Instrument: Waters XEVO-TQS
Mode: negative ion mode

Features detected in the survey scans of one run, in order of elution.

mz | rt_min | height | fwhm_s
200.573 | 3.36 | 3.3e6 | 53
217.411 | 3.36 | 2.9e6 | 47
147.051 | 3.36 | 2.9e6 | 53
146.667 | 3.36 | 2.6e6 | 18
202.174 | 3.36 | 1.9e6 | 18
479.235 | 3.36 | 1.8e6 | 74
298.970 | 3.36 | 1.5e6 | 24
284.566 | 3.36 | 1.5e6 | 29
399.155 | 3.36 | 1.4e6 | 74
253.197 | 3.36 | 1.3e6 | 26
217.219 | 3.40 | 1.1e7 | 45
216.514 | 3.40 | 9.3e6 | 37
178.550 | 3.40 | 7.6e6 | 53
200.958 | 3.40 | 6.4e6 | 32
200.637 | 3.40 | 5.7e6 | 18
201.150 | 3.40 | 5.6e6 | 21
62.219 | 3.40 | 5.4e6 | 29
179.447 | 3.40 | 3.9e6 | 61
146.923 | 3.40 | 3.9e6 | 13
283.606 | 3.40 | 3.7e6 | 18
146.987 | 3.40 | 2.9e6 | 37
146.731 | 3.40 | 2.9e6 | 37
147.115 | 3.40 | 2.8e6 | 53
147.179 | 3.40 | 2.4e6 | 21
232.903 | 3.40 | 2.3e6 | 21
179.703 | 3.40 | 2.3e6 | 71
146.603 | 3.40 | 2.1e6 | 45
298.906 | 3.40 | 1.5e6 | 21
136.744 | 3.40 | 1.2e6 | 34
267.154 | 3.40 | 1.0e6 | 21
203.198 | 3.40 | 1.0e6 | 26
217.027 | 3.44 | 1.2e7 | 45
216.963 | 3.44 | 1.2e7 | 47
141.097 | 3.44 | 6.4e6 | 24
62.027 | 3.44 | 5.8e6 | 42
201.086 | 3.44 | 4.5e6 | 50
200.701 | 3.44 | 4.1e6 | 34
146.539 | 3.44 | 2.6e6 | 21
146.859 | 3.44 | 2.6e6 | 69
125.924 | 3.44 | 2.6e6 | 37
123.491 | 3.44 | 2.4e6 | 76
137.000 | 3.44 | 2.2e6 | 34
284.310 | 3.44 | 1.5e6 | 24
299.098 | 3.44 | 1.5e6 | 21
451.710 | 3.44 | 7.8e5 | 29
218.051 | 3.49 | 3.6e6 | 11
217.923 | 3.49 | 3.1e6 | 8
151.341 | 3.49 | 2.8e6 | 66
217.795 | 3.49 | 2.5e6 | 11
217.475 | 3.49 | 2.4e6 | 13
137.064 | 3.49 | 2.1e6 | 21
498.759 | 3.49 | 1.9e6 | 26
217.859 | 3.49 | 1.9e6 | 18
264.977 | 3.49 | 1.9e6 | 26
214.850 | 3.49 | 1.7e6 | 29
137.128 | 3.49 | 1.2e6 | 29
199.037 | 3.53 | 4.8e6 | 13
198.909 | 3.53 | 3.0e6 | 11
127.588 | 3.53 | 2.4e6 | 21
135.143 | 3.53 | 1.8e6 | 18
227.014 | 3.53 | 1.5e6 | 29
498.503 | 3.53 | 1.5e6 | 53
136.872 | 3.53 | 1.2e6 | 26
120.482 | 3.58 | 1.2e7 | 11
121.378 | 3.58 | 1.1e7 | 11
165.938 | 3.58 | 9.3e6 | 11
166.002 | 3.58 | 9.0e6 | 16
166.066 | 3.58 | 8.5e6 | 11
166.130 | 3.58 | 8.3e6 | 11
165.810 | 3.58 | 8.3e6 | 11
165.874 | 3.58 | 8.2e6 | 16
165.682 | 3.58 | 6.5e6 | 13
165.618 | 3.58 | 6.4e6 | 11
165.554 | 3.58 | 6.3e6 | 11
165.746 | 3.58 | 6.1e6 | 11
166.194 | 3.58 | 6.0e6 | 11
166.258 | 3.58 | 5.2e6 | 11
120.418 | 3.58 | 5.0e6 | 13
478.083 | 3.58 | 4.6e6 | 42
477.891 | 3.58 | 4.2e6 | 55
265.105 | 3.58 | 1.1e6 | 21
158.768 | 3.58 | 1.0e6 | 26
477.955 | 3.62 | 7.3e6 | 24
450.109 | 3.62 | 6.3e6 | 47
478.595 | 3.62 | 4.6e6 | 24
283.542 | 3.62 | 3.8e6 | 50
449.661 | 3.62 | 3.1e6 | 71
451.070 | 3.62 | 2.8e6 | 34
479.107 | 3.62 | 2.8e6 | 37
116.512 | 3.62 | 2.2e6 | 55
134.951 | 3.62 | 1.8e6 | 21
136.680 | 3.62 | 1.6e6 | 21
95.192 | 3.62 | 1.5e6 | 13
253.069 | 3.62 | 1.5e6 | 16
280.917 | 3.62 | 1.5e6 | 24
135.783 | 3.62 | 1.3e6 | 42
268.946 | 3.62 | 1.2e6 | 40
254.862 | 3.66 | 7.7e6 | 55
254.926 | 3.66 | 7.7e6 | 95
449.981 | 3.66 | 6.9e6 | 32
449.853 | 3.66 | 6.4e6 | 32
478.339 | 3.66 | 4.8e6 | 53
115.104 | 3.66 | 4.2e6 | 37
477.827 | 3.66 | 4.1e6 | 32
116.897 | 3.66 | 3.6e6 | 24
478.787 | 3.66 | 2.8e6 | 37
478.851 | 3.66 | 2.7e6 | 37
451.198 | 3.66 | 2.6e6 | 18
479.171 | 3.66 | 2.6e6 | 18
451.518 | 3.66 | 2.6e6 | 24
479.299 | 3.66 | 2.6e6 | 45
451.390 | 3.66 | 2.5e6 | 32
256.270 | 3.66 | 2.4e6 | 37
256.206 | 3.66 | 2.4e6 | 37
135.975 | 3.66 | 2.0e6 | 45
94.744 | 3.66 | 1.7e6 | 16
498.951 | 3.66 | 1.5e6 | 55
265.169 | 3.66 | 1.5e6 | 18
265.041 | 3.66 | 1.4e6 | 26
135.655 | 3.66 | 1.3e6 | 47
180.919 | 3.66 | 1.2e6 | 11
134.695 | 3.66 | 9.5e5 | 26
450.237 | 3.71 | 7.0e6 | 74
450.173 | 3.71 | 6.7e6 | 61
450.045 | 3.71 | 6.0e6 | 76
478.275 | 3.71 | 5.7e6 | 34
478.531 | 3.71 | 4.2e6 | 45
116.833 | 3.71 | 3.7e6 | 34
451.326 | 3.71 | 3.6e6 | 42
478.979 | 3.71 | 2.9e6 | 18
115.232 | 3.71 | 2.7e6 | 45
479.427 | 3.71 | 2.5e6 | 32
479.491 | 3.71 | 2.3e6 | 66
95.064 | 3.71 | 2.1e6 | 13
147.179 | 3.71 | 1.8e6 | 34
283.926 | 3.71 | 1.7e6 | 100
95.256 | 3.71 | 1.7e6 | 18
283.798 | 3.71 | 1.6e6 | 63
479.555 | 3.71 | 1.6e6 | 34
95.000 | 3.71 | 1.6e6 | 29
119.137 | 3.71 | 1.5e6 | 34
398.963 | 3.71 | 1.5e6 | 16
94.680 | 3.71 | 1.4e6 | 29
252.941 | 3.71 | 1.4e6 | 34
576.084 | 3.71 | 1.2e6 | 24
451.646 | 3.71 | 1.2e6 | 18
479.619 | 3.71 | 1.2e6 | 37
59.402 | 3.71 | 1.1e6 | 37
269.202 | 3.71 | 1.1e6 | 18
264.785 | 3.71 | 1.0e6 | 26
449.917 | 3.75 | 5.9e6 | 76
478.403 | 3.75 | 5.4e6 | 34
449.725 | 3.75 | 5.0e6 | 76
282.646 | 3.75 | 4.3e6 | 76
61.515 | 3.75 | 4.1e6 | 34
478.019 | 3.75 | 3.8e6 | 98
450.750 | 3.75 | 3.5e6 | 26
478.723 | 3.75 | 2.3e6 | 29
283.670 | 3.75 | 2.0e6 | 95
324.897 | 3.75 | 1.9e6 | 24
94.808 | 3.75 | 1.9e6 | 45
94.936 | 3.75 | 1.8e6 | 11
252.749 | 3.75 | 1.8e6 | 21
119.073 | 3.75 | 1.6e6 | 50
94.616 | 3.75 | 1.5e6 | 18
498.567 | 3.75 | 1.5e6 | 55
325.281 | 3.75 | 1.4e6 | 26
477.635 | 3.75 | 1.3e6 | 74
424.888 | 3.75 | 9.8e5 | 32
266.897 | 3.75 | 9.5e5 | 21
255.054 | 3.80 | 8.5e6 | 111
478.211 | 3.80 | 5.3e6 | 82
451.262 | 3.80 | 3.2e6 | 37
284.054 | 3.80 | 2.7e6 | 53
451.454 | 3.80 | 2.6e6 | 21
449.597 | 3.80 | 2.4e6 | 34
118.817 | 3.80 | 2.2e6 | 32
116.576 | 3.80 | 2.1e6 | 100
117.217 | 3.80 | 2.1e6 | 34
284.246 | 3.80 | 2.0e6 | 79
179.895 | 3.80 | 2.0e6 | 40
576.404 | 3.80 | 1.8e6 | 21
498.375 | 3.80 | 1.1e6 | 26
632.028 | 3.80 | 1.0e6 | 21
151.213 | 3.84 | 5.0e6 | 124
114.848 | 3.84 | 3.9e6 | 26
146.475 | 3.84 | 2.9e6 | 32
116.704 | 3.84 | 2.4e6 | 53
498.631 | 3.84 | 2.2e6 | 76
95.128 | 3.84 | 2.1e6 | 21
575.892 | 3.84 | 1.3e6 | 26
399.091 | 3.84 | 1.2e6 | 26
478.467 | 3.88 | 4.4e6 | 42
477.763 | 3.88 | 4.4e6 | 32
116.769 | 3.88 | 2.7e6 | 40
119.009 | 3.88 | 2.4e6 | 29
398.771 | 3.88 | 2.3e6 | 40
172.788 | 3.88 | 2.1e6 | 26
173.172 | 3.88 | 1.9e6 | 18
173.108 | 3.88 | 1.9e6 | 29
